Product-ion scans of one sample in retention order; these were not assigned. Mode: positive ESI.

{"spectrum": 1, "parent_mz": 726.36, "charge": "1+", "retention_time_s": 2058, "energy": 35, "ms2": {"426.31": 16, "446.66": 36, "499.59": 24, "572.87": 20, "607.14": 41, "608.26": 63, "609.24": 100, "614.30": 16, "654.49": 21, "685.41": 56, "702.83": 20, "707.38": 17, "708.54": 73, "709.45": 16}}

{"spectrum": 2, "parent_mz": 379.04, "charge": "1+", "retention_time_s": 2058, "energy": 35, "ms2": {"310.00": 33, "310.98": 100}}

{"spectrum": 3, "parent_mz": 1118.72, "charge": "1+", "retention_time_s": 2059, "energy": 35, "ms2": {"501.33": 57, "530.20": 23, "633.26": 37, "673.13": 100, "1082.61": 63, "1090.56": 20}}

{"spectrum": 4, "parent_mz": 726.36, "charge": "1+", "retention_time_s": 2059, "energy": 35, "ms2": {"366.41": 12, "433.29": 19, "513.30": 9, "525.23": 11, "554.76": 27, "608.52": 73, "609.31": 100, "651.29": 13, "652.26": 13, "653.49": 12, "692.23": 9, "703.25": 14, "707.63": 42, "708.45": 26}}

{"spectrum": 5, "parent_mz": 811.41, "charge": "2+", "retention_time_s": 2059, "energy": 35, "ms2": {"666.10": 13, "680.13": 53, "680.98": 11, "722.74": 14, "736.63": 100, "737.45": 23, "787.82": 8, "788.51": 15, "793.18": 9, "1065.48": 7, "1164.54": 14, "1165.55": 13, "1221.62": 6, "1222.56": 5}}

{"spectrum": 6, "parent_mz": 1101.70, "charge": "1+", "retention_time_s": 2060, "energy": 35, "ms2": {"339.26": 8, "485.32": 18, "486.31": 9, "504.29": 5, "536.08": 3, "598.39": 5, "607.34": 14, "647.26": 32, "665.23": 100, "891.41": 3, "892.28": 6, "988.39": 4, "1043.47": 21, "1083.65": 32}}

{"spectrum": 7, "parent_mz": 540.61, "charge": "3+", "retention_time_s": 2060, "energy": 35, "ms2": {"251.34": 14, "287.17": 31, "288.28": 32, "327.12": 18, "452.45": 46, "497.06": 11, "497.96": 35, "512.12": 65, "513.10": 72, "522.29": 100, "523.05": 48, "679.83": 46, "736.54": 68, "1221.93": 36}}

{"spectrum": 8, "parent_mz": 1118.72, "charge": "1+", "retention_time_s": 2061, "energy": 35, "ms2": {"566.00": 22, "574.25": 67, "673.91": 10, "794.32": 56, "880.27": 28, "920.36": 49, "956.43": 78, "1081.76": 20, "1082.93": 16, "1083.82": 100, "1091.56": 27}}

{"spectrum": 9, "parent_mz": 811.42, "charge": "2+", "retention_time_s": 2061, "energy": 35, "ms2": {"666.21": 13, "680.17": 56, "681.00": 20, "723.21": 11, "736.40": 26, "737.03": 100, "787.95": 8, "788.75": 19, "793.70": 9, "1066.54": 6, "1164.57": 13, "1165.57": 19, "1166.53": 7, "1222.69": 7}}

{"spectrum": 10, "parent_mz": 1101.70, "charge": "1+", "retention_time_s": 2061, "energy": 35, "ms2": {"339.10": 5, "485.31": 21, "486.28": 9, "504.34": 5, "598.30": 3, "607.37": 10, "647.37": 32, "665.23": 100, "745.37": 4, "891.40": 9, "892.32": 5, "970.44": 6, "1043.51": 16, "1083.55": 36}}

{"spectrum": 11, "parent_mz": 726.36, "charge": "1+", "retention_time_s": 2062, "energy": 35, "ms2": {"413.26": 14, "470.37": 15, "487.24": 16, "506.83": 25, "608.05": 9, "609.29": 100, "619.67": 9, "627.18": 25, "628.14": 10, "656.52": 7, "677.74": 8, "690.08": 14, "707.59": 14, "708.44": 22}}

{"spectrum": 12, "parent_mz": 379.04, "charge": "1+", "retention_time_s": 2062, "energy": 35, "ms2": {"310.15": 41, "311.01": 100}}

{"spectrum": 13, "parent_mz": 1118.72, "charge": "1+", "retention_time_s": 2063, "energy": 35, "ms2": {"485.50": 16, "579.65": 35, "581.55": 9, "648.50": 19, "666.59": 87, "761.14": 48, "794.56": 78, "818.40": 51, "836.71": 33, "956.41": 58, "998.80": 12, "1091.47": 8, "1100.25": 100}}

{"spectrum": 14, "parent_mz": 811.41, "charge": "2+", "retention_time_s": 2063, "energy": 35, "ms2": {"666.10": 15, "680.19": 53, "680.86": 10, "723.15": 11, "727.77": 6, "736.69": 100, "737.42": 26, "788.23": 16, "793.84": 10, "995.46": 5, "1065.50": 7, "1066.60": 6, "1164.57": 14, "1165.61": 15}}

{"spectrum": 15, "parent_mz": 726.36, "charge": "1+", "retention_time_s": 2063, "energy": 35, "ms2": {"315.48": 6, "413.20": 10, "428.15": 4, "444.14": 5, "505.37": 5, "608.17": 44, "609.30": 100, "629.56": 15, "667.20": 5, "685.30": 16, "702.83": 8, "707.45": 11, "708.56": 36, "709.52": 13}}

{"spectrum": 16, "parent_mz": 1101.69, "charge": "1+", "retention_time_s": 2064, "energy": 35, "ms2": {"339.28": 6, "391.29": 5, "485.25": 23, "486.11": 7, "598.25": 5, "607.22": 9, "647.31": 25, "664.78": 11, "665.40": 100, "891.44": 10, "892.34": 5, "970.53": 6, "1043.55": 20, "1083.58": 31}}

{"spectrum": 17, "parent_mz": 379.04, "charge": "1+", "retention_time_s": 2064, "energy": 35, "ms2": {"309.98": 29, "310.98": 100}}

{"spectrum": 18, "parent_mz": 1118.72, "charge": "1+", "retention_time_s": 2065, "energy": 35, "ms2": {"434.68": 8, "451.25": 9, "648.13": 7, "665.32": 17, "666.47": 9, "687.53": 12, "776.61": 42, "794.34": 100, "810.17": 7, "956.40": 43, "1072.62": 9, "1082.60": 27, "1099.63": 5, "1100.56": 25}}

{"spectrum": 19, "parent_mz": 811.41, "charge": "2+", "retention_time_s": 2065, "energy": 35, "ms2": {"666.51": 9, "680.11": 44, "680.99": 9, "722.71": 11, "736.62": 100, "737.48": 21, "787.86": 9, "788.63": 15, "793.71": 8, "801.74": 7, "1065.53": 7, "1164.56": 13, "1165.55": 10, "1221.59": 6}}

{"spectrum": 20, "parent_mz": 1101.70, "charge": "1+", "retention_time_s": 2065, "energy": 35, "ms2": {"339.37": 4, "391.36": 4, "485.26": 19, "486.26": 7, "607.35": 10, "632.29": 4, "647.34": 30, "665.26": 100, "891.39": 6, "892.35": 6, "970.44": 8, "988.53": 6, "1043.61": 17, "1083.51": 31}}

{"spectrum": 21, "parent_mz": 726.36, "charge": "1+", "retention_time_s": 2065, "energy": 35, "ms2": {"399.33": 16, "485.09": 21, "582.54": 16, "594.12": 24, "608.47": 100, "609.28": 66, "628.39": 22, "651.36": 16, "680.31": 14, "694.84": 30, "697.63": 18, "699.22": 21, "707.40": 20, "708.38": 15}}

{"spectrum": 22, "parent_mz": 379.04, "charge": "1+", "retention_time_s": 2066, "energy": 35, "ms2": {"310.01": 31, "310.97": 100}}

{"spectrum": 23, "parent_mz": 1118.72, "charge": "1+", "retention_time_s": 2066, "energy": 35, "ms2": {"485.69": 16, "551.51": 15, "648.25": 4, "663.21": 8, "663.88": 18, "758.32": 31, "776.19": 21, "794.32": 82, "938.20": 21, "955.08": 6, "956.44": 100, "1061.78": 10, "1091.30": 44, "1100.35": 31}}

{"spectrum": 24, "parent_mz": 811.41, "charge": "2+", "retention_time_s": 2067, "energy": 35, "ms2": {"666.00": 9, "666.63": 5, "679.78": 22, "680.53": 34, "722.69": 12, "736.63": 100, "737.47": 22, "788.18": 18, "793.43": 6, "1065.48": 6, "1066.46": 6, "1164.54": 15, "1165.58": 12, "1222.53": 5}}

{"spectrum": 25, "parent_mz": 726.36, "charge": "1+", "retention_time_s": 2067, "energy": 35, "ms2": {"203.98": 14, "464.26": 8, "526.46": 8, "608.24": 21, "609.41": 100, "613.37": 7, "614.61": 7, "627.42": 8, "662.36": 10, "666.30": 11, "672.65": 24, "685.20": 15, "707.51": 8, "708.18": 12}}

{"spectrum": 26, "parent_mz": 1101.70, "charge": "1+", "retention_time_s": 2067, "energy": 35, "ms2": {"339.18": 5, "485.32": 19, "486.24": 9, "504.44": 6, "598.30": 5, "607.25": 9, "647.30": 33, "665.30": 100, "891.37": 8, "892.23": 6, "970.48": 5, "988.34": 5, "1043.50": 17, "1083.58": 36}}

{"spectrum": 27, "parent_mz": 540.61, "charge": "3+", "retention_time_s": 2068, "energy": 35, "ms2": {"178.26": 33, "298.26": 31, "302.09": 25, "373.33": 28, "427.09": 45, "439.86": 59, "512.13": 26, "521.35": 47, "522.39": 45, "523.25": 96, "525.16": 39, "582.98": 48, "736.45": 100, "784.39": 23}}

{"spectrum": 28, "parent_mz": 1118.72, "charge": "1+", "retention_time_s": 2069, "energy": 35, "ms2": {"794.43": 49, "795.24": 9, "920.42": 58, "938.42": 65, "956.32": 100, "957.51": 11, "1005.78": 48, "1082.15": 72, "1100.54": 47}}

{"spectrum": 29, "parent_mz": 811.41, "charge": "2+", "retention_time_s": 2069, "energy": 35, "ms2": {"666.15": 12, "680.09": 51, "681.03": 12, "722.74": 13, "727.74": 6, "736.68": 100, "737.47": 24, "788.22": 16, "788.93": 5, "793.48": 12, "801.75": 5, "1164.55": 14, "1165.57": 13, "1221.59": 5}}

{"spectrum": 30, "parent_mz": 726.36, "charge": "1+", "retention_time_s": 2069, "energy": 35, "ms2": {"206.01": 10, "443.47": 18, "608.23": 16, "609.40": 100, "613.66": 9, "627.59": 16, "675.95": 11, "680.21": 15, "685.26": 23, "686.19": 9, "688.65": 24, "694.81": 15, "704.09": 9, "708.41": 19}}

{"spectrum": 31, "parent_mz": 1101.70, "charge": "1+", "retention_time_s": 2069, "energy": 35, "ms2": {"339.43": 5, "391.28": 4, "485.30": 20, "486.34": 5, "607.35": 10, "632.27": 4, "647.29": 32, "665.22": 100, "891.34": 10, "892.32": 7, "970.40": 4, "988.38": 5, "1043.46": 19, "1083.67": 31}}

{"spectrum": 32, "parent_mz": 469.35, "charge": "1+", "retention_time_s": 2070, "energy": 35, "ms2": {"238.92": 24, "248.87": 16, "253.30": 16, "256.57": 13, "261.32": 15, "311.61": 14, "380.76": 26, "389.62": 25, "395.28": 64, "430.68": 16, "439.79": 51, "451.07": 100, "452.58": 40, "453.21": 53}}

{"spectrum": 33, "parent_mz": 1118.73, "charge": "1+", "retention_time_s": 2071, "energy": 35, "ms2": {"487.43": 9, "633.10": 5, "666.76": 14, "668.10": 9, "775.59": 9, "779.31": 4, "794.45": 39, "953.97": 11, "956.13": 49, "1026.10": 14, "1072.13": 15, "1081.85": 100, "1085.98": 5, "1100.52": 15}}

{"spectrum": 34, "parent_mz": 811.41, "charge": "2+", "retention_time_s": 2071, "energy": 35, "ms2": {"665.84": 12, "666.55": 10, "680.11": 61, "681.01": 14, "722.67": 14, "736.31": 63, "737.04": 100, "788.12": 30, "793.08": 10, "801.75": 7, "1065.50": 11, "1164.55": 23, "1165.58": 15, "1221.64": 8}}

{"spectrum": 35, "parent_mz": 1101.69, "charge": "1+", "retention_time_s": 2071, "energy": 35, "ms2": {"339.25": 5, "485.27": 16, "486.14": 7, "504.31": 6, "514.27": 4, "607.22": 8, "647.32": 32, "665.25": 100, "891.28": 6, "892.52": 6, "970.50": 7, "988.54": 4, "1043.32": 20, "1083.52": 35}}

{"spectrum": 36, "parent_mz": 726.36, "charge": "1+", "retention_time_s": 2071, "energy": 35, "ms2": {"399.16": 32, "438.60": 10, "455.40": 10, "460.19": 12, "472.67": 26, "509.90": 11, "526.14": 13, "544.95": 21, "593.61": 72, "608.18": 77, "609.15": 100, "613.49": 21, "703.05": 10, "707.85": 16}}

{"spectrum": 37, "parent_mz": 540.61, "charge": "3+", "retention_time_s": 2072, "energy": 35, "ms2": {"221.16": 21, "225.27": 31, "277.33": 27, "327.30": 100, "355.46": 28, "375.98": 22, "392.06": 28, "485.86": 50, "497.72": 43, "522.28": 35, "523.39": 57, "573.96": 21, "586.57": 85, "808.04": 26}}

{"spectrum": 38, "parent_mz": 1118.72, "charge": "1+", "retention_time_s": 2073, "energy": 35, "ms2": {"413.12": 45, "633.48": 25, "794.46": 100, "817.28": 16, "818.89": 18, "956.32": 30, "991.11": 30, "1059.72": 31}}

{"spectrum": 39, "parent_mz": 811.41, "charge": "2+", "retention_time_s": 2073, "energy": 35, "ms2": {"666.06": 12, "680.10": 50, "681.00": 9, "722.32": 6, "723.11": 11, "736.63": 100, "737.45": 28, "788.22": 16, "793.53": 7, "1164.61": 14, "1165.54": 12, "1166.59": 6, "1221.60": 8, "1222.67": 6}}

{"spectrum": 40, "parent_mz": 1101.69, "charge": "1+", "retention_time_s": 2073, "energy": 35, "ms2": {"339.31": 5, "485.30": 21, "486.27": 6, "504.17": 5, "514.36": 4, "607.21": 9, "647.21": 30, "665.23": 100, "891.37": 10, "892.38": 7, "970.49": 7, "988.66": 4, "1043.39": 21, "1083.65": 31}}

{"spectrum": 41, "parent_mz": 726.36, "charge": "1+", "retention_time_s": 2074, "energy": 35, "ms2": {"443.11": 26, "577.93": 36, "596.51": 14, "607.49": 24, "608.41": 62, "609.29": 100, "689.71": 18, "697.46": 25, "700.59": 17, "703.35": 16, "706.64": 31, "707.65": 62, "708.44": 29, "726.40": 16}}

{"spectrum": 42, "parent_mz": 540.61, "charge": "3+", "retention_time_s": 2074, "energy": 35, "ms2": {"223.35": 27, "289.17": 30, "294.16": 13, "359.27": 14, "413.06": 30, "464.13": 22, "482.98": 56, "496.84": 16, "509.74": 100, "512.06": 59, "512.94": 16, "523.33": 56, "737.25": 30, "966.68": 32}}

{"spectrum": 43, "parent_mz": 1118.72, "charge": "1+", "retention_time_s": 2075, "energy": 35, "ms2": {"485.26": 26, "663.57": 15, "682.37": 36, "760.01": 27, "794.15": 16, "823.08": 27, "891.27": 20, "902.21": 19, "920.13": 24, "956.54": 100, "1034.23": 32, "1046.70": 17, "1102.29": 19}}

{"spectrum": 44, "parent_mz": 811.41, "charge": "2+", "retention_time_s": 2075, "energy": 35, "ms2": {"665.80": 10, "666.58": 14, "680.12": 70, "681.00": 14, "722.68": 19, "728.06": 9, "736.33": 66, "737.01": 100, "788.13": 27, "789.00": 10, "793.19": 9, "1065.55": 11, "1164.57": 22, "1165.58": 17}}

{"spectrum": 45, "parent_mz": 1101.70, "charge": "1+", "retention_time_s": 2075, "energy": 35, "ms2": {"485.33": 22, "486.34": 11, "504.27": 5, "514.25": 5, "607.34": 8, "647.30": 34, "664.76": 6, "665.37": 100, "891.43": 8, "892.46": 5, "970.53": 8, "988.53": 6, "1043.47": 22, "1083.65": 37}}

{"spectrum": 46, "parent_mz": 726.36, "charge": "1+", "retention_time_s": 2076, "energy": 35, "ms2": {"363.99": 12, "442.94": 10, "486.17": 10, "509.33": 7, "570.50": 8, "578.59": 12, "607.80": 10, "609.27": 100, "613.50": 11, "644.40": 13, "679.08": 8, "699.56": 8, "702.86": 17, "708.18": 11}}

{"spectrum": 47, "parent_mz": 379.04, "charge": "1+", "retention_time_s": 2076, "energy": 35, "ms2": {"309.99": 30, "310.97": 100}}

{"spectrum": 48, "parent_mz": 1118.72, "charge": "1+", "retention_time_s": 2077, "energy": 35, "ms2": {"373.51": 17, "608.50": 9, "663.81": 43, "682.53": 32, "745.35": 25, "762.44": 9, "819.68": 32, "859.56": 6, "957.56": 15, "1077.04": 15, "1090.30": 100, "1099.58": 9}}

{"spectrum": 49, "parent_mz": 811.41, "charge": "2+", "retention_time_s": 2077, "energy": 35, "ms2": {"666.16": 11, "679.83": 25, "680.48": 54, "722.80": 18, "736.37": 48, "737.03": 100, "788.36": 27, "793.21": 8, "794.12": 8, "801.85": 10, "1066.44": 11, "1164.53": 15, "1165.58": 19, "1221.56": 7}}

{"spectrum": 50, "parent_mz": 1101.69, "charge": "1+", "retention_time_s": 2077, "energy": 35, "ms2": {"339.27": 5, "485.29": 20, "486.30": 7, "504.31": 3, "514.25": 3, "607.38": 8, "632.34": 3, "647.31": 22, "665.30": 100, "891.34": 9, "892.50": 6, "970.44": 8, "1043.49": 15, "1083.59": 32}}

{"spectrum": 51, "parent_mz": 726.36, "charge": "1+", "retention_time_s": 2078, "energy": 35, "ms2": {"285.35": 12, "391.81": 14, "465.28": 11, "559.26": 14, "597.55": 22, "608.30": 73, "609.37": 100, "610.46": 11, "628.35": 11, "680.96": 19, "685.41": 16, "693.69": 11, "703.01": 20, "708.30": 29}}

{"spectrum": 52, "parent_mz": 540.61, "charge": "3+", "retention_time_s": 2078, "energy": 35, "ms2": {"239.08": 36, "256.09": 17, "378.16": 16, "441.87": 32, "465.90": 15, "488.19": 40, "499.19": 32, "509.64": 65, "522.16": 62, "523.32": 61, "525.51": 15, "736.59": 100, "807.30": 23, "809.71": 24}}

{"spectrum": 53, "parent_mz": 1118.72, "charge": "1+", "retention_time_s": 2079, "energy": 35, "ms2": {"564.92": 57, "633.21": 18, "649.14": 21, "666.45": 51, "681.64": 40, "794.52": 100, "795.37": 52, "948.87": 8, "956.59": 10, "1019.17": 26, "1028.49": 26, "1032.33": 55}}

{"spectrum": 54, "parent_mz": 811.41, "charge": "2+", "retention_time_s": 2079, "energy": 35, "ms2": {"666.08": 11, "666.94": 5, "680.11": 48, "680.97": 11, "722.69": 14, "736.59": 100, "737.46": 18, "787.86": 8, "788.53": 11, "793.14": 5, "1065.48": 7, "1164.54": 16, "1165.56": 10, "1221.62": 5}}

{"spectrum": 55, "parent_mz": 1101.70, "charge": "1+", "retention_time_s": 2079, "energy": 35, "ms2": {"339.20": 7, "391.25": 5, "485.28": 19, "486.26": 6, "504.28": 4, "607.32": 12, "647.26": 35, "665.24": 100, "891.40": 7, "892.40": 7, "970.37": 5, "988.50": 5, "1043.54": 20, "1083.59": 31}}

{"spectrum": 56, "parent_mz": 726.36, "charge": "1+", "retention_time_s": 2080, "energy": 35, "ms2": {"206.84": 7, "413.93": 20, "487.09": 23, "514.04": 21, "548.82": 41, "571.58": 11, "595.46": 12, "608.03": 10, "609.27": 100, "627.52": 9, "628.24": 14, "660.69": 18, "672.50": 10, "708.34": 20}}

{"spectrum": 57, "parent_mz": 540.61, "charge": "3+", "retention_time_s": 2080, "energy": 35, "ms2": {"202.88": 14, "387.42": 5, "462.93": 7, "482.27": 6, "491.37": 38, "498.43": 17, "509.69": 10, "522.25": 12, "523.36": 7, "533.52": 5, "680.20": 10, "681.49": 5, "736.68": 100, "802.27": 8}}

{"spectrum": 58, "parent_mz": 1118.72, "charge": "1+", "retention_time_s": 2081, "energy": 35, "ms2": {"649.89": 51, "688.65": 26, "959.75": 40, "1006.90": 100, "1100.81": 44}}

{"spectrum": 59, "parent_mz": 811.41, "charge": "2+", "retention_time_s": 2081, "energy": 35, "ms2": {"666.14": 17, "680.14": 66, "680.90": 12, "722.42": 8, "723.11": 15, "736.30": 64, "737.05": 100, "788.13": 21, "793.48": 15, "1065.51": 9, "1164.54": 22, "1165.62": 19, "1221.63": 7, "1222.64": 7}}

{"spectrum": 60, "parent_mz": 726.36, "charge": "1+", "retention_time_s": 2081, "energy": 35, "ms2": {"349.25": 11, "351.16": 10, "525.09": 12, "577.14": 10, "578.31": 11, "607.51": 14, "608.38": 26, "609.28": 100, "645.12": 14, "669.88": 14, "693.95": 14, "707.11": 14, "707.91": 28, "708.63": 7}}

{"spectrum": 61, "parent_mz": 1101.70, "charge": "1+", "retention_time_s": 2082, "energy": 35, "ms2": {"339.19": 5, "391.25": 4, "485.27": 21, "486.23": 8, "504.24": 6, "607.34": 11, "647.24": 37, "665.26": 100, "891.42": 8, "892.37": 5, "970.48": 6, "988.54": 6, "1043.44": 25, "1083.64": 33}}

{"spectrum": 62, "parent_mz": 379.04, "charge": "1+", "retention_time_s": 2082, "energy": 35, "ms2": {"309.99": 35, "310.98": 100}}

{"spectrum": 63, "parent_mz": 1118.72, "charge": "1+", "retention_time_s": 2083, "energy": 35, "ms2": {"319.22": 50, "465.30": 42, "682.25": 39, "793.31": 43, "897.65": 100, "908.96": 34, "994.01": 92}}

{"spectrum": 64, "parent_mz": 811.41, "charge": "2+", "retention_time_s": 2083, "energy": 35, "ms2": {"666.12": 14, "680.16": 50, "681.00": 12, "722.75": 13, "728.06": 7, "736.71": 100, "737.49": 26, "788.24": 13, "788.98": 9, "793.62": 12, "1065.57": 6, "1164.55": 11, "1165.65": 14, "1166.63": 7}}

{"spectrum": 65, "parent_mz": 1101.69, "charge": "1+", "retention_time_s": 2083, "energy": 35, "ms2": {"339.30": 6, "485.28": 23, "486.22": 7, "504.31": 5, "607.32": 10, "647.34": 26, "665.36": 100, "745.25": 4, "891.44": 7, "892.41": 6, "970.41": 6, "988.35": 4, "1043.53": 17, "1083.56": 31}}

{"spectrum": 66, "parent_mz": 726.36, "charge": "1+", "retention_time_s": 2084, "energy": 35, "ms2": {"396.13": 23, "476.97": 29, "514.22": 21, "529.11": 14, "548.40": 20, "608.45": 18, "609.44": 100, "624.62": 34, "661.55": 17, "666.92": 28, "694.97": 19, "706.99": 76, "708.28": 64, "708.89": 13}}

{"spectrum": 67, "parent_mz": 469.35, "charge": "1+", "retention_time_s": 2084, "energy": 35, "ms2": {"212.92": 21, "229.05": 31, "231.18": 100, "247.22": 17, "334.96": 32, "337.21": 19, "396.38": 18, "419.66": 54, "422.78": 22, "424.56": 75, "428.00": 18, "433.05": 44, "433.77": 34, "451.30": 32}}

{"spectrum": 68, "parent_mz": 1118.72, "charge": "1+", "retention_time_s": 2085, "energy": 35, "ms2": {"483.23": 23, "486.48": 100, "550.91": 12, "640.31": 28, "668.52": 27, "682.37": 58, "794.37": 48, "800.23": 19, "908.37": 23, "920.52": 73, "943.10": 21, "1100.54": 61}}

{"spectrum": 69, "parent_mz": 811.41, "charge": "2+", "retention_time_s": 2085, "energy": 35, "ms2": {"666.03": 12, "680.09": 49, "681.00": 6, "722.71": 14, "727.77": 5, "736.60": 100, "737.39": 15, "788.17": 21, "793.53": 7, "801.65": 6, "1065.49": 8, "1164.54": 14, "1165.56": 11, "1221.57": 7}}

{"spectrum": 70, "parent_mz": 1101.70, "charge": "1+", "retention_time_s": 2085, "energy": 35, "ms2": {"339.27": 5, "485.28": 21, "486.20": 10, "504.18": 5, "607.25": 12, "647.33": 23, "665.25": 100, "834.15": 4, "891.42": 8, "892.36": 7, "970.43": 9, "988.57": 5, "1043.60": 17, "1083.58": 29}}

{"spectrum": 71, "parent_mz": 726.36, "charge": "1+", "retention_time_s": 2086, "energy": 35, "ms2": {"350.32": 32, "413.26": 52, "432.46": 14, "473.27": 73, "523.38": 24, "609.37": 84, "614.73": 51, "627.65": 53, "632.53": 19, "639.06": 19, "667.29": 20, "685.55": 76, "706.87": 36, "708.20": 100}}

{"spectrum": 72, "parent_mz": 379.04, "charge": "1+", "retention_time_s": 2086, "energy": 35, "ms2": {"310.01": 30, "310.98": 100}}

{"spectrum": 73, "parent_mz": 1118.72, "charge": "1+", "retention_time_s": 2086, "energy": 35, "ms2": {"486.33": 59, "608.67": 43, "879.49": 100, "1044.56": 35}}

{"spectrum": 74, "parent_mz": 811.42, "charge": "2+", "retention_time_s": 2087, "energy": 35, "ms2": {"666.20": 20, "680.10": 66, "681.01": 12, "722.63": 15, "736.30": 51, "737.01": 100, "787.99": 11, "788.59": 17, "793.51": 9, "1065.57": 10, "1164.56": 17, "1165.61": 17, "1221.63": 8, "1222.62": 8}}

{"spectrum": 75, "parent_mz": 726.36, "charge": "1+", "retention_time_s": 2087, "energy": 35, "ms2": {"233.04": 15, "413.28": 20, "440.09": 13, "465.43": 12, "469.24": 22, "608.32": 17, "609.36": 100, "628.47": 16, "651.46": 21, "679.11": 25, "685.56": 20, "693.15": 16, "707.26": 38, "708.19": 31}}

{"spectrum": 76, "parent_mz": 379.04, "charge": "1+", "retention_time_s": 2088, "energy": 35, "ms2": {"310.00": 32, "310.99": 100}}

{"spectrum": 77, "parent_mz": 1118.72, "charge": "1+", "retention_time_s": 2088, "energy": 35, "ms2": {"607.29": 36, "682.75": 27, "719.23": 33, "825.96": 24, "1005.54": 20, "1076.72": 62, "1091.67": 100}}

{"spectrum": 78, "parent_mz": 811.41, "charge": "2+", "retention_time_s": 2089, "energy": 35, "ms2": {"665.87": 6, "666.60": 5, "680.15": 43, "680.95": 10, "722.69": 10, "723.48": 6, "736.65": 100, "737.49": 24, "788.28": 17, "793.27": 5, "1065.60": 8, "1066.47": 6, "1164.60": 12, "1165.53": 13}}

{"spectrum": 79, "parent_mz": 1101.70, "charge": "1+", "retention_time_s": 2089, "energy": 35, "ms2": {"339.18": 5, "485.27": 20, "486.27": 12, "504.20": 5, "607.21": 10, "647.28": 30, "664.73": 5, "665.35": 100, "891.51": 5, "892.45": 7, "970.40": 5, "988.53": 4, "1043.43": 20, "1083.55": 33}}

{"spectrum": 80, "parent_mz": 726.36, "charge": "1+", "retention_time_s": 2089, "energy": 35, "ms2": {"319.23": 18, "473.01": 18, "476.57": 35, "532.22": 20, "571.00": 93, "579.08": 28, "608.48": 39, "609.33": 70, "627.94": 35, "667.25": 34, "680.11": 23, "694.46": 19, "707.21": 16, "708.14": 100}}

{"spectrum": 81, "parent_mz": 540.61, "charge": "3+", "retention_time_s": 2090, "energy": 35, "ms2": {"173.42": 2, "261.08": 2, "278.16": 2, "440.22": 3, "482.22": 3, "491.48": 16, "509.75": 3, "522.79": 2, "525.71": 7, "529.43": 2, "666.95": 2, "680.30": 3, "736.71": 100, "966.33": 4}}

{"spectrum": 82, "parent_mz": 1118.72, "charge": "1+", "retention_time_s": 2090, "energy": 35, "ms2": {"485.22": 44, "487.24": 36, "500.73": 34, "548.23": 51, "607.63": 21, "664.24": 82, "683.39": 87, "698.82": 97, "761.44": 78, "767.94": 28, "956.16": 27, "1101.87": 100}}

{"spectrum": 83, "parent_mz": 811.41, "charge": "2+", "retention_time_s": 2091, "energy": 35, "ms2": {"666.05": 11, "679.81": 24, "680.49": 35, "722.69": 12, "736.63": 100, "737.39": 16, "787.88": 10, "788.58": 17, "793.11": 6, "1065.44": 8, "1164.57": 14, "1165.53": 12, "1166.62": 5, "1222.63": 8}}

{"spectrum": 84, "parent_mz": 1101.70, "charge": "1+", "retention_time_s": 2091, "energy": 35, "ms2": {"339.26": 4, "485.30": 16, "486.33": 8, "504.26": 5, "598.36": 4, "607.31": 9, "647.28": 27, "665.29": 100, "891.46": 3, "892.39": 5, "970.54": 6, "988.37": 4, "1043.36": 19, "1083.54": 30}}

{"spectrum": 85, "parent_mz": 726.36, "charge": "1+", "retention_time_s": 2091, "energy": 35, "ms2": {"320.23": 11, "333.40": 11, "412.30": 25, "413.28": 11, "418.44": 16, "569.82": 41, "608.27": 35, "609.39": 100, "621.18": 16, "685.32": 11, "696.80": 27, "707.53": 40, "708.87": 33, "717.51": 38}}

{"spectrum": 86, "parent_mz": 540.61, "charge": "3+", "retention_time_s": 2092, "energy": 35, "ms2": {"190.09": 29, "192.42": 39, "259.28": 40, "288.10": 42, "289.23": 58, "295.40": 12, "327.33": 26, "391.24": 37, "449.55": 40, "481.42": 62, "512.04": 18, "523.25": 100, "790.64": 26}}

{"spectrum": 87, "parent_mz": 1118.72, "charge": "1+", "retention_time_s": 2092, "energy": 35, "ms2": {"667.12": 26, "736.53": 32, "935.73": 100, "997.61": 85, "998.61": 96}}

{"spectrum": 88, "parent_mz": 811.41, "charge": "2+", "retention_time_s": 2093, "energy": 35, "ms2": {"666.08": 17, "680.12": 73, "680.98": 13, "722.81": 22, "736.29": 66, "737.01": 100, "788.26": 28, "793.26": 11, "794.19": 6, "1065.53": 9, "1164.59": 23, "1165.62": 16, "1221.60": 9, "1222.62": 8}}

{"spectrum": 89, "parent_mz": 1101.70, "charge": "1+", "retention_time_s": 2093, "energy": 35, "ms2": {"339.27": 6, "391.36": 3, "485.25": 21, "486.22": 6, "504.34": 4, "607.33": 11, "647.24": 32, "665.26": 100, "745.38": 3, "891.48": 8, "892.46": 6, "970.62": 5, "1043.45": 20, "1083.58": 31}}

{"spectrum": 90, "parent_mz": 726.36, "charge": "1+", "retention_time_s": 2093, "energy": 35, "ms2": {"497.86": 9, "545.44": 14, "554.89": 11, "596.77": 18, "607.07": 15, "608.28": 22, "609.26": 100, "627.54": 20, "628.20": 9, "679.44": 12, "682.53": 16, "707.21": 10, "708.32": 20, "709.19": 13}}

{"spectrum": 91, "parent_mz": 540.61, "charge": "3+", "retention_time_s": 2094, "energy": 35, "ms2": {"296.39": 31, "327.35": 45, "344.80": 20, "464.61": 24, "491.69": 100, "494.05": 14, "512.06": 19, "522.14": 14, "523.26": 13, "530.77": 38, "679.47": 43, "680.30": 29, "736.62": 24, "810.42": 26}}
